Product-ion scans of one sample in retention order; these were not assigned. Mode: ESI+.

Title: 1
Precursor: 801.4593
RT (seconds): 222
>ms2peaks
m/z 437.198 I 999
m/z 342.229 I 726
m/z 169.112 I 718
m/z 409.202 I 591
m/z 338.125 I 508
m/z 183.129 I 349
m/z 550.286 I 321
m/z 211.127 I 306
m/z 438.201 I 252
m/z 343.232 I 146
END

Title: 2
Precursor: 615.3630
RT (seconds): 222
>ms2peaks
m/z 342.173 I 999
m/z 116.043 I 846
m/z 583.321 I 750
m/z 455.260 I 584
m/z 227.086 I 490
m/z 120.054 I 460
m/z 245.114 I 422
m/z 427.267 I 365
m/z 183.130 I 339
m/z 70.031 I 331
END

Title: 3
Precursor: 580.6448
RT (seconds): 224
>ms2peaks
m/z 169.112 I 999
m/z 86.065 I 567
m/z 231.155 I 446
m/z 424.207 I 410
m/z 70.030 I 391
m/z 500.284 I 336
m/z 118.059 I 301
m/z 195.056 I 254
m/z 338.124 I 210
m/z 213.070 I 200
END

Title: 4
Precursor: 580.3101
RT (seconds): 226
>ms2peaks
m/z 169.112 I 999
m/z 86.064 I 719
m/z 231.154 I 447
m/z 70.031 I 440
m/z 424.208 I 324
m/z 118.059 I 289
m/z 500.283 I 288
m/z 213.070 I 278
m/z 338.127 I 254
m/z 167.059 I 253
END

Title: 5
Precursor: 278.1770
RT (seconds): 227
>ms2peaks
m/z 191.066 I 999
m/z 233.116 I 751
m/z 117.042 I 665
m/z 218.092 I 663
m/z 105.041 I 589
m/z 205.083 I 572
m/z 91.023 I 455
m/z 278.177 I 379
m/z 155.062 I 378
m/z 179.064 I 363
END

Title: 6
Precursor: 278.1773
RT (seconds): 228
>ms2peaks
m/z 191.066 I 999
m/z 233.116 I 750
m/z 218.092 I 656
m/z 117.042 I 592
m/z 205.082 I 520
m/z 105.041 I 519
m/z 91.023 I 420
m/z 278.178 I 389
m/z 155.063 I 377
m/z 179.065 I 327
END

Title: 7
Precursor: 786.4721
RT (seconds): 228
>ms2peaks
m/z 231.155 I 999
m/z 441.302 I 667
m/z 211.127 I 649
m/z 183.129 I 561
m/z 478.263 I 482
m/z 86.065 I 472
m/z 421.238 I 393
m/z 393.243 I 384
m/z 324.219 I 377
m/z 360.184 I 374
END

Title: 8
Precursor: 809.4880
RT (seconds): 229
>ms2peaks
m/z 473.272 I 999
m/z 360.184 I 443
m/z 474.276 I 326
m/z 376.215 I 106
m/z 361.187 I 99
m/z 342.172 I 71
m/z 475.279 I 55
m/z 572.343 I 48
m/z 751.437 I 47
m/z 263.125 I 46
END

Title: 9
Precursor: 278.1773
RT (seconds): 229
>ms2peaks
m/z 191.066 I 999
m/z 218.092 I 663
m/z 251.067 I 650
m/z 105.041 I 629
m/z 233.116 I 626
m/z 117.042 I 611
m/z 205.083 I 529
m/z 91.023 I 414
m/z 155.063 I 340
m/z 179.065 I 338
END

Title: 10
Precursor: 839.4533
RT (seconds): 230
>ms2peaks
m/z 508.274 I 999
m/z 409.202 I 806
m/z 583.323 I 504
m/z 607.345 I 474
m/z 489.235 I 321
m/z 381.206 I 316
m/z 509.278 I 293
m/z 480.278 I 230
m/z 227.086 I 220
m/z 410.205 I 193
END

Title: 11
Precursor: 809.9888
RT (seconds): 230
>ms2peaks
m/z 473.272 I 999
m/z 360.184 I 428
m/z 474.275 I 285
m/z 376.215 I 105
m/z 361.186 I 102
m/z 342.172 I 74
m/z 263.124 I 60
m/z 189.067 I 55
m/z 751.436 I 55
m/z 475.278 I 47
END

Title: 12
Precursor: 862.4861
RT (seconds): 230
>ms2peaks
m/z 862.487 I 999
m/z 858.930 I 400
m/z 859.429 I 340
m/z 859.931 I 168
m/z 409.202 I 114
m/z 858.424 I 98
m/z 860.431 I 92
m/z 169.112 I 71
m/z 231.155 I 71
m/z 508.271 I 63
END

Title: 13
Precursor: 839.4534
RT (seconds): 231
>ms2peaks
m/z 508.273 I 999
m/z 409.202 I 886
m/z 583.323 I 511
m/z 607.344 I 419
m/z 381.206 I 359
m/z 489.234 I 301
m/z 509.277 I 291
m/z 480.279 I 236
m/z 169.112 I 236
m/z 227.086 I 227
END

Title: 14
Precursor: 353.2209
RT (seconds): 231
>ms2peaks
m/z 353.220 I 999
m/z 351.203 I 539
m/z 229.046 I 112
m/z 120.052 I 67
m/z 129.075 I 63
m/z 257.042 I 60
m/z 183.095 I 57
m/z 202.021 I 57
m/z 130.973 I 53
m/z 223.030 I 52
END

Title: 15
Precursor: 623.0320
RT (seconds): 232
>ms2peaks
m/z 623.031 I 999
m/z 540.004 I 922
m/z 477.985 I 333
m/z 558.015 I 292
m/z 393.964 I 193
m/z 475.989 I 183
m/z 455.984 I 149
m/z 189.068 I 146
m/z 415.967 I 121
m/z 413.969 I 118
END

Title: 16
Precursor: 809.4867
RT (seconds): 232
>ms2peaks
m/z 473.271 I 999
m/z 360.184 I 564
m/z 474.274 I 292
m/z 189.067 I 154
m/z 263.126 I 151
m/z 342.174 I 115
m/z 361.186 I 107
m/z 376.215 I 94
m/z 807.430 I 72
m/z 475.277 I 71
END

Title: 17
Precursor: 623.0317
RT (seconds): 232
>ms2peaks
m/z 623.032 I 999
m/z 540.005 I 983
m/z 477.985 I 370
m/z 558.015 I 333
m/z 393.964 I 230
m/z 475.990 I 210
m/z 455.983 I 203
m/z 415.966 I 164
m/z 413.971 I 140
m/z 189.067 I 139
END

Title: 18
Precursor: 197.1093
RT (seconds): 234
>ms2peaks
m/z 154.051 I 999
m/z 197.111 I 518
m/z 98.030 I 485
m/z 70.030 I 390
m/z 124.085 I 285
m/z 169.111 I 219
m/z 141.115 I 164
m/z 137.048 I 122
m/z 153.041 I 110
m/z 152.086 I 105
END

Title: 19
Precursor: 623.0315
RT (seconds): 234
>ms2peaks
m/z 540.004 I 999
m/z 623.031 I 974
m/z 477.985 I 376
m/z 558.015 I 363
m/z 393.964 I 246
m/z 475.989 I 216
m/z 455.983 I 196
m/z 415.966 I 143
m/z 413.971 I 132
m/z 331.944 I 124
END

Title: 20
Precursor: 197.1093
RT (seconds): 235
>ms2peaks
m/z 154.050 I 999
m/z 98.030 I 481
m/z 124.085 I 453
m/z 197.109 I 414
m/z 70.031 I 401
m/z 169.111 I 256
m/z 72.046 I 203
m/z 141.114 I 184
m/z 153.043 I 157
m/z 121.049 I 102
END

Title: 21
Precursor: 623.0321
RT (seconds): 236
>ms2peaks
m/z 623.032 I 999
m/z 540.004 I 953
m/z 477.985 I 364
m/z 558.014 I 294
m/z 475.990 I 212
m/z 393.964 I 209
m/z 455.984 I 181
m/z 415.967 I 123
m/z 413.971 I 122
m/z 331.945 I 96
END

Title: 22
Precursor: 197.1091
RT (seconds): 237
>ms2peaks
m/z 154.050 I 999
m/z 98.030 I 666
m/z 169.112 I 532
m/z 197.110 I 508
m/z 124.086 I 489
m/z 70.031 I 410
m/z 72.046 I 216
m/z 153.043 I 196
m/z 141.114 I 175
m/z 100.047 I 132
END

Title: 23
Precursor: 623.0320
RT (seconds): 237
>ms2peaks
m/z 540.004 I 999
m/z 623.032 I 994
m/z 477.985 I 381
m/z 558.016 I 335
m/z 393.964 I 221
m/z 475.990 I 216
m/z 455.982 I 205
m/z 189.067 I 193
m/z 413.971 I 153
m/z 415.967 I 127
END

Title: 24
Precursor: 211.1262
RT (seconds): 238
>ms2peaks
m/z 169.054 I 999
m/z 193.056 I 919
m/z 98.030 I 719
m/z 211.126 I 719
m/z 154.050 I 672
m/z 138.103 I 569
m/z 114.062 I 443
m/z 183.128 I 359
m/z 70.030 I 307
m/z 167.040 I 224
END

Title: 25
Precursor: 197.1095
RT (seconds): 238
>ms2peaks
m/z 154.050 I 999
m/z 197.109 I 629
m/z 98.031 I 513
m/z 124.085 I 498
m/z 70.031 I 410
m/z 169.112 I 366
m/z 153.042 I 303
m/z 72.047 I 187
m/z 100.045 I 153
m/z 141.112 I 120
END

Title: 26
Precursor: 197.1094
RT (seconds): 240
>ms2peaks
m/z 154.051 I 999
m/z 98.030 I 590
m/z 197.108 I 581
m/z 70.031 I 480
m/z 124.085 I 425
m/z 169.112 I 272
m/z 153.042 I 157
m/z 155.051 I 134
m/z 100.048 I 120
m/z 137.048 I 120
END

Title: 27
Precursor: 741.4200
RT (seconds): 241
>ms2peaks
m/z 283.095 I 999
m/z 380.153 I 916
m/z 255.098 I 499
m/z 381.156 I 245
m/z 493.241 I 230
m/z 284.098 I 187
m/z 227.101 I 99
m/z 256.102 I 94
m/z 465.245 I 90
m/z 494.244 I 89
END

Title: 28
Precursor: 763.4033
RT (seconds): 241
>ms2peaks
m/z 763.403 I 999
m/z 463.284 I 199
m/z 664.335 I 164
m/z 745.391 I 120
m/z 646.322 I 75
m/z 665.335 I 53
m/z 464.288 I 49
m/z 283.095 I 46
m/z 380.152 I 45
m/z 746.396 I 42
END

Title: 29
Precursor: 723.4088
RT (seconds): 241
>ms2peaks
m/z 283.095 I 999
m/z 380.154 I 676
m/z 189.067 I 519
m/z 255.099 I 415
m/z 171.055 I 217
m/z 381.156 I 207
m/z 493.237 I 202
m/z 227.100 I 197
m/z 120.053 I 195
m/z 229.137 I 151
END

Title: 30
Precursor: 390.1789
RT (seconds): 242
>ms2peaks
m/z 241.140 I 999
m/z 130.039 I 652
m/z 370.206 I 295
m/z 158.037 I 267
m/z 229.117 I 260
m/z 289.143 I 135
m/z 120.053 I 125
m/z 388.216 I 105
m/z 243.139 I 85
m/z 84.048 I 80
END

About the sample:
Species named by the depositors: Skin microbe isolates
Acquired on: impact HD
Medium: TSB
Extract: SPE HLB, 100% MeOH elution
Setting: human skin isolate
Material: culture extract of skin isolate
Title: Human Skin Microbiome Isolates
Tags: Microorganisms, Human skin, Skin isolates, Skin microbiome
